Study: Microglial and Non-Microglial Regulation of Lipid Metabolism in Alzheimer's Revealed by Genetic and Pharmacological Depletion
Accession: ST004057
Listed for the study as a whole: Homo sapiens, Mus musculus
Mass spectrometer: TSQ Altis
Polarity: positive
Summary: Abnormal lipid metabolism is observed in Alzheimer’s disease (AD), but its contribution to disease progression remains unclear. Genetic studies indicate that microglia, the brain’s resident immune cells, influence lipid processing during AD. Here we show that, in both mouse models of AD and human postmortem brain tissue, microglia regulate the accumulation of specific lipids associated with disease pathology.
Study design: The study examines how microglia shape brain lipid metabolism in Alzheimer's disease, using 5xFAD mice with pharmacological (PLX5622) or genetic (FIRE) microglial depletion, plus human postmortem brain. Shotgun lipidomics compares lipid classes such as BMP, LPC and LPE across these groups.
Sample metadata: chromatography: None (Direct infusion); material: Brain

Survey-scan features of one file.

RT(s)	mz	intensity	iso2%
10	751.7	3.7e5	-
10	897.5	3.7e5	-
10	844.8	3.6e5	-
10	516.4	3.5e5	-
10	892.2	3.5e5	-
10	708.1	3.1e5	-
10	504.3	3.1e5	-
10	943.0	3.0e5	-
10	862.2	2.9e5	-
10	940.8	2.8e5	-
10	962.7	4.3e5	-
10	851.4	4.0e5	-
10	542.7	3.3e5	-
10	875.0	2.9e5	-
11	525.3	1.6e6	-
11	666.0	5.0e5	-
11	807.8	4.7e5	-
11	580.9	4.4e5	-
11	675.4	4.1e5	-
11	621.8	4.0e5	-
11	865.6	3.9e5	-
11	593.7	3.7e5	-
11	896.0	3.4e5	-
11	638.0	3.2e5	-
11	861.8	3.2e5	-
11	888.0	2.9e5	-
11	983.9	2.7e5	-
11	687.8	3.7e5	-
11	581.6	3.6e5	-
11	904.8	3.5e5	-
11	868.9	3.2e5	-
11	648.0	3.2e5	-
11	971.6	3.1e5	-
11	898.0	3.0e5	-
11	922.1	2.9e5	-
12	558.9	4.2e5	-
12	962.4	3.6e5	-
12	720.4	3.2e5	-
12	921.2	3.1e5	-
12	830.0	3.1e5	-
